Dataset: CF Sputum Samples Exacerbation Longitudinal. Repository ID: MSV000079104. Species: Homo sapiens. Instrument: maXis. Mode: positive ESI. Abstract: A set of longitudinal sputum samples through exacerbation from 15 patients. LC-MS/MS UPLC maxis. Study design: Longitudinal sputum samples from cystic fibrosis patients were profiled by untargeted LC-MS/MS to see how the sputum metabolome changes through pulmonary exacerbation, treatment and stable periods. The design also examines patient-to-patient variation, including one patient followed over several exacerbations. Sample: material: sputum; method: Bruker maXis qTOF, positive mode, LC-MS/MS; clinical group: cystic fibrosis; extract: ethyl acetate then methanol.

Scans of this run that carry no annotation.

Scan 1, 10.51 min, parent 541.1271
strong (>30%): 541.1246 226.9518 200.9544
medium (5-30%): 539.5415 539.3548 538.6240 537.6232 522.4135 520.2642 504.9624 503.3581 490.9071 481.2846 471.1395 409.2098 375.3347 325.3819 282.3171 282.2820 270.9786 268.8467 267.1135 265.2757 260.2046 255.0266 222.9876 207.1335 201.9533 201.7893 197.9768 193.0956 150.1307 141.8949 135.0022 132.9856 129.9893

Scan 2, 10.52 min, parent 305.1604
strong (>30%): 305.1614 213.2411 212.2381 91.0582
medium (5-30%): 283.0784 212.7827 191.0270

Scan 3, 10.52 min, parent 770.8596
strong (>30%): 768.5751 430.9193 362.9300 226.9549 184.0748
medium (5-30%): 767.5745 767.0229 725.5110 709.5155 708.5237 685.2601 632.5861 627.5439 606.5836 568.8587 565.5834 561.5345 540.8876 498.8940 431.9373 414.2780 366.9001 363.9312 294.9399 267.1526 247.1242 239.1275 216.9280 186.0725 183.1009 167.9796 164.0089 160.9737 122.0984 120.9685 104.1050

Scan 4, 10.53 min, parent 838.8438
strong (>30%): 498.9048 430.9214 362.9303 294.9376 226.9499
medium (5-30%): 824.8510 778.5359 769.5013 768.5474 767.5722 738.1425 706.8713 705.8240 699.6566 680.7402 652.5417 631.5191 615.0979 612.8098 582.8804 568.9014 553.2883 519.8784 500.9321 434.8904 429.8641 364.9319 342.1678 317.1739 316.7133 291.1514 242.9279 206.1351 176.1106 158.9640 90.9766

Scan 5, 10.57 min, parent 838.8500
strong (>30%): 498.9430 498.9061 432.9447 430.9187 362.9280 294.9476 226.9550
medium (5-30%): 834.9127 772.5226 766.7639 704.9307 702.8978 666.8285 659.5428 658.8558 648.3035 598.8541 578.7891 559.5131 499.0230 487.2540 486.3933 444.9008 431.9212 430.8625 409.3588 363.2155 336.9347 295.1996 267.1265 255.9332 227.9482 207.9966 184.0757 160.9712 158.9687

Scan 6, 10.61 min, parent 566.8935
strong (>30%): 226.9546 158.9652
medium (5-30%): 564.5947 564.4481 564.3866 564.3535 564.3110 551.3146 548.5936 547.0099 532.5378 519.2478 471.2215 465.4373 436.3744 419.1817 409.3669 408.3562 394.2598 390.8443 384.8601 379.2042 362.9425 350.3968 333.3459 283.2622 271.1227 250.2532 243.9495 239.1829 228.9619 197.1432 181.0493 172.0836 159.9703 136.1136

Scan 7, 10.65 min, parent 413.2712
strong (>30%): 413.2680 372.1797 371.1630 338.2108 301.1414 300.9204 283.1521 253.1011 240.9282 215.0823 189.0169 150.1290 136.1113 129.9870 122.0391
medium (5-30%): 348.1725 346.0368 345.1747 289.1546 237.1068 210.0885 189.0407 151.1273 140.9600 135.1170

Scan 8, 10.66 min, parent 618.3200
strong (>30%): 522.2361 521.2267 333.0732
medium (5-30%): 615.5095 585.4009 579.2972 577.2899 556.8800 549.4097 543.3296 524.2414 523.2242 522.3152 515.7753 448.8513 444.3679 437.8931 395.1771 390.8626 355.9471 335.0644 334.1240 334.0688 315.0573 289.1919 255.1188 243.9371 230.9296 226.9591 217.1098 177.0891 162.0208
weak (<5%): 521.5178 294.9398 279.1244 231.1050

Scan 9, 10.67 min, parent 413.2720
strong (>30%): 410.4387 377.3114 376.3301 372.1490 336.3212 329.1731 301.1536 293.0868 193.0845 189.0174 186.1893 179.1050 162.9463 151.1273 150.1282 121.0626 116.0550
medium (5-30%): 411.2334 343.2141 303.1201 289.1005 255.1188

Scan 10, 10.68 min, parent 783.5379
strong (>30%): 648.5694 647.5637 226.9529 184.0753 158.9666
medium (5-30%): 783.5279 781.5492 766.5710 722.4865 714.7719 712.9215 650.5808 649.5736 598.5114 490.8894 488.8764 447.9159 398.8720 392.2864 390.3128 381.1250 378.9176 363.2876 358.3165 327.1470 299.2414 294.9535 289.1749 283.2927 270.9884 200.9582 185.0721 171.1204 150.1270 122.1028 111.1216

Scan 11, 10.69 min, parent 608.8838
strong (>30%): 336.9295 270.9817 226.9538 200.9566 158.9666
medium (5-30%): 606.5248 606.4279 605.3931 598.6690 564.4339 560.8651 547.3311 537.6202 521.5678 510.5681 479.2260 470.9494 414.2739 308.9098 298.1236 295.1518 283.3255 283.2693 282.3177 269.1013 268.2956 267.9762 265.9645 265.1558 231.0627 230.9296 155.1094 150.1259 137.1372 135.0037 111.1195

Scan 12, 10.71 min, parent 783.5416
strong (>30%): 648.5662 647.5652 184.0747
medium (5-30%): 781.5623 780.5634 723.5193 721.4932 650.4336 642.8423 605.8975 597.5061 522.3908 512.9182 509.2469 502.3138 447.8947 430.9245 404.2209 390.3058 376.9018 373.9633 363.2914 362.9341 337.2635 320.9171 310.9278 270.9720 242.9292 239.9684 226.9554 200.9477 158.9611 150.1269 147.9852 135.0777 133.1027

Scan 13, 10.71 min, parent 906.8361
strong (>30%): 891.2922 840.6212 729.8660 703.4766 687.4708 667.8670 652.2773 647.5538 635.5114 592.8641 566.8976 547.4801 500.9009 499.9036 498.9089 430.9187 362.9368 326.0640 308.0594 294.9397 278.0879 242.9155 242.0261 226.9489
medium (5-30%): 772.5391 767.5557 766.5650 712.3105 692.8613 601.5244 431.4245 406.2321 292.1302 292.0486 285.1818 174.0198

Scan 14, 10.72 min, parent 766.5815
strong (>30%): 766.5789 430.9141
medium (5-30%): 764.6767 764.5671 763.4664 757.3309 726.9387 708.5072 707.5094 703.4572 696.8588 627.5892 624.8898 586.7789 577.4971 566.8961 561.1054 558.8825 545.8422 498.9143 434.8831 422.8978 414.9831 389.3160 381.3892 362.9336 336.9310 294.9364 291.2363 269.0393 265.9678 228.9636 226.9536 184.0735 179.0677 135.0106

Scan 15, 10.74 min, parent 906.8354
strong (>30%): 648.5721 566.9102 498.9031 431.9218 430.9155 362.9330 326.0695 308.0551 226.9541 216.9234
medium (5-30%): 903.6696 854.8293 770.8916 768.5009 767.5820 746.5146 742.5775 728.8986 724.7832 647.5701 637.4819 574.8600 527.2921 499.9214 427.9551 413.2497 381.2998 352.8935 334.9394 286.9254 283.2458 280.1927 270.9753 247.1367 243.9464 183.0929

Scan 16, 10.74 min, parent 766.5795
strong (>30%): 766.5771 764.4126 763.5984 725.5336 709.5251 708.5087 707.5041 703.5997 651.3780 628.5551 627.5383 563.5500 528.3529 430.9153 426.1290 401.9434 382.1747 362.9359 226.9525 217.1010 184.0747 164.0099 158.9639
medium (5-30%): 765.0455 608.9141 563.5170 561.5411 548.8453 389.3043 360.8979 337.9363 294.9432 280.1627 185.0694 135.0060 124.9940

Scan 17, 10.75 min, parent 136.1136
strong (>30%): 136.1140 121.0901 120.0815
medium (5-30%): 134.0985 132.0806 122.0923 120.1054 118.0673 115.0559 112.8972 109.0834 107.0721 106.0661 104.0494 92.0504
weak (<5%): 123.0944 121.9665 121.0101 119.0608 117.0713 108.0735 105.0637 103.0538 96.0746 91.0516

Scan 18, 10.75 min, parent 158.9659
strong (>30%): 146.0843 145.0745 120.0880 117.0631 105.0596
medium (5-30%): 131.0761 131.0602

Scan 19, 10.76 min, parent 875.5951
strong (>30%): 875.6036 873.6401 872.6301 707.5117 469.9247 226.9527 158.9700
medium (5-30%): 808.5708 806.5847 803.6348 776.4550 747.4828 732.2283 731.7760 691.8035 647.5570 635.8878 634.9146 623.8903 487.1046 475.9163 405.9313 391.9081 362.9400 362.1581 361.2875 265.9614 255.1220 254.1153 253.1120 250.1646 249.1054 228.9469 223.1362 202.9955 95.0862

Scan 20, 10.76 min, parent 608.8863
strong (>30%): 283.3213 270.9779 200.9545
medium (5-30%): 607.2406 605.3833 561.3082 543.5337 538.5942 476.2897 471.3468 448.8809 422.2678 417.2810 366.8963 366.4314 298.9214 283.2679 282.3222 271.9888 269.9901 268.9479 268.2956 265.9653 265.1104 255.2301 239.9623 226.9509 225.0757 211.0965 201.9661 181.0787 172.9764 158.9639 135.0060 123.0415 108.9525

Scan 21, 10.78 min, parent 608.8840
strong (>30%): 282.3128 226.9542 200.9532
medium (5-30%): 607.3534 606.6522 606.4522 597.5009 576.3737 569.3525 493.5342 482.5385 448.9019 409.3347 404.9135 403.0294 336.9311 336.2263 332.8991 323.1707 311.0121 288.0930 286.3088 283.2693 270.9807 268.9675 268.3053 266.9737 265.9665 257.0807 250.2627 225.0817 221.1370 158.9650 135.0037 130.9873 123.0437

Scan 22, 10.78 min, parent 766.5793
strong (>30%): 766.5812 725.5196 707.5081 627.5308 430.9217 387.3120 362.9254 226.9539 184.0718 164.0099
medium (5-30%): 737.2668 649.7790 647.1892 628.5673 625.5716 623.5374 605.5566 584.5056 502.8824 477.2545 456.9451 432.2144 429.1251 425.0287 423.0697 402.8856 325.2276 321.2737 294.9323 270.9785 218.9288 200.9525 169.1941 168.0131 166.0609 158.9639

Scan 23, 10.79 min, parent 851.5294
strong (>30%): 226.9559 184.0750 158.9678
medium (5-30%): 848.4929 792.7606 766.7859 742.7891 705.2636 685.4320 648.5668 596.8784 588.9213 579.0285 519.1390 498.9074 447.9284 445.9299 443.9395 430.9245 420.8948 413.2659 408.7550 381.1755 378.9252 375.9471 316.1539 294.9364 270.9753 265.9633 242.9217 228.9589 227.9554 200.9590 189.1408 185.0775 150.1265

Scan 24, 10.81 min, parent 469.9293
strong (>30%): 468.2970 467.8148 467.5477 366.1495 365.2133 364.8559 291.0800 286.9153 284.8894 249.1902 240.9128 226.9457 200.9538 200.0009 197.9759 178.0996 177.0838 158.9659 132.9928 130.9941 129.9893
medium (5-30%): 418.8721 410.2169 197.0789 132.9627

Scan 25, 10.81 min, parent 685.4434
strong (>30%): 685.4440 683.4778 226.9536 200.9534 150.1307
medium (5-30%): 683.5784 683.4067 638.8723 628.5917 622.4843 619.2857 574.8410 548.4398 531.1929 526.3055 492.8712 437.8765 395.9292 383.2610 382.8949 379.9137 362.9311 343.1367 337.1649 322.8559 284.0335 270.9817 267.0290 265.9698 263.2375 242.9403 218.1697 174.9320 158.9619 129.9915 122.0940

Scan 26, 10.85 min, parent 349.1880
strong (>30%): 349.1847 347.2262 346.1331 335.1616 318.1387 287.1715 275.1618 245.0480 242.1500 184.0852 164.9395 157.0837 129.9825

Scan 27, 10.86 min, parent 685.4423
strong (>30%): 685.4411
medium (5-30%): 683.5295 683.4497 683.4320 674.8077 638.7818 601.4820 598.8151 589.2401 574.9078 571.8102 548.5097 540.9015 539.4445 534.4362 502.8671 427.1855 396.9040 377.2766 371.1553 366.9001 363.9593 363.9327 362.9538 336.9383 328.8915 324.9800 294.9330 266.1419 243.9464 230.8842 226.9526 216.9221 197.9796 158.9642 151.1249

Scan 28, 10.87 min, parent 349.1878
strong (>30%): 349.1851
medium (5-30%): 334.1567 332.2205 307.1598 226.0501 213.0150 193.0900 150.1307 129.9893
weak (<5%): 111.8571

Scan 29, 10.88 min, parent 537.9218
strong (>30%): 371.2435 265.9631 264.2703 200.9548
medium (5-30%): 535.4673 520.5593 520.5139 498.2852 493.5616 492.5519 481.2715 471.3425 464.0730 449.2098 420.8621 418.1392 388.3232 363.2155 323.8616 310.3491 306.1944 300.3096 292.1574 282.3228 280.2927 270.3107 268.9708 268.2988 266.2750 265.2692 258.1444 226.9569 197.9737 162.9467 158.9623 129.9915

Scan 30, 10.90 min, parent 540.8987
strong (>30%): 282.3178 200.9552 135.0069
medium (5-30%): 539.3520 538.5897 520.5981 496.5497 492.5646 488.8192 463.3616 458.0220 407.2395 402.8417 389.2336 382.1981 350.9073 336.9347 328.2350 283.3128 271.9754 265.9718 265.2692 264.2783 254.2774 236.2434 231.1837 226.9697 226.9479 223.0975 197.0873 160.0836 158.9650 156.0452 150.1259 132.9856 129.9893

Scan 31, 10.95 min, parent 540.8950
strong (>30%): 265.2769 264.2722 226.9567 200.9548 135.0033 129.9870
medium (5-30%): 538.6193 538.4788 499.3743 494.5428 493.5659 493.5478 452.8320 429.2241 342.8824 337.0771 336.9294 283.2726 282.3221 282.2788 279.1077 272.3005 270.9839 267.0745 266.9802 266.2783 265.9601 257.2818 256.2677 253.2658 252.2754 202.9898 198.9412 192.9269 158.9680 130.9873

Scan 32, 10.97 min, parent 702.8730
strong (>30%): 226.9541
medium (5-30%): 700.5442 635.5014 362.9351 339.2878 294.9399 184.0756 159.9678 158.9684 124.9985
weak (<5%): 700.5887 629.5951 569.3192 561.5301 543.4456 514.8898 493.2513 456.8387 430.9178 419.2672 399.1990 381.3076 366.2524 363.9317 337.2964 332.1116 295.9421 279.2766 242.9341 237.2202 227.9603 225.1056 200.9590 185.0775 177.1236 111.1174

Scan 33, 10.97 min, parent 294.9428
strong (>30%): 252.2406 223.1273 179.0651 158.9686 90.9804
medium (5-30%): 122.0962

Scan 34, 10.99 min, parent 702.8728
strong (>30%): 226.9537
medium (5-30%): 567.3265 431.9249 430.9156 381.3037 369.3516 364.2586 362.9305 351.3026 340.2964 339.2930 294.9438 260.9081 243.9508 230.9629 227.9602 212.0634 184.0743 158.9623
weak (<5%): 700.7520 522.8276 499.1875 498.8941 494.5694 484.4333 446.9602 432.3841 363.9418 352.8299 333.9421 302.9296 299.2036 295.9420 279.2688 216.9309 185.0748

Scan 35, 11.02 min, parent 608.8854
strong (>30%): 265.9698 200.9545
medium (5-30%): 607.3730 606.4217 605.4274 579.9579 539.5970 538.6081 520.6365 509.1570 494.5649 482.5341 470.8501 468.8614 435.2443 424.2167 419.2143 404.9095 373.1710 336.9335 283.3221 283.2669 282.3174 270.9783 268.9512 267.0908 267.0030 259.1142 243.9526 235.9620 214.7876 203.0749 201.9561 185.0640 135.0048 129.9825

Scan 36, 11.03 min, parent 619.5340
strong (>30%): 619.5349
medium (5-30%): 617.1826 616.4758 579.2488 577.4062 553.2509 552.8203 549.5356 548.5097 470.9451 469.9523 420.8907 398.8849 387.2493 353.1964 346.2479 333.1461 327.1758 310.9454 304.2056 298.9282 298.3161 282.9512 282.3212 270.9720 265.9633 238.0946 231.0536 226.9637 219.0260 200.9590 181.0600 150.1332 136.0533 135.0060 132.9925

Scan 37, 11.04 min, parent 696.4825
strong (>30%): 561.5080 560.5048
medium (5-30%): 694.4915 693.5425 668.8909 663.8613 624.8550 618.1273 562.6292 562.5162 557.3357 556.8612 503.3716 495.5879 494.5661 434.8748 420.8703 404.9182 401.9354 363.9365 337.2672 336.9257 311.2929 286.0462 284.9230 270.9746 265.9698 254.0772 228.9559 226.9557 218.9184 217.9405 200.9562 197.9740 146.9846 135.0014

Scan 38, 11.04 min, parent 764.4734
strong (>30%): 707.5090 561.5581 495.5693 494.5622 481.2235 422.9101 226.9543 184.0744 158.9657
medium (5-30%): 762.5117 761.5101 621.4965 615.8533 597.5350 583.8947 561.5271 533.2177 526.3602 496.5764 443.2233 421.9203 420.9234 381.2999 362.9214 359.1722 352.9086 286.9085 265.9666 225.1205 197.9796 182.0253 164.0100 150.1259 148.9358 146.9822 120.9663

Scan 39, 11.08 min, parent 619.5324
strong (>30%): 619.5321
medium (5-30%): 617.4200 617.3557 617.1306 615.5867 604.6050 598.5717 571.8150 561.3931 553.3351 539.5138 507.9004 504.3588 490.3032 437.8848 366.9192 359.1496 330.8869 298.9217 281.9478 270.9786 265.9698 259.1783 254.2867 242.9186 226.9565 200.9543 158.9660 156.9889 135.0014 129.9989 122.0940
weak (<5%): 600.5013 556.8472 470.8414 416.1718

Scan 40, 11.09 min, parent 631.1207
strong (>30%): 631.1276 226.9545 158.9671
medium (5-30%): 629.5901 628.6093 628.4357 628.3373 565.5409 563.4556 562.2469 561.5169 561.4568 560.5305 560.4975 556.8378 544.4667 510.5951 494.5765 485.9062 438.3347 415.1818 411.1526 408.8878 362.9270 319.9588 294.9383 291.9839 271.0605 270.9720 269.1438 251.1292 242.9310 134.9991 123.0393
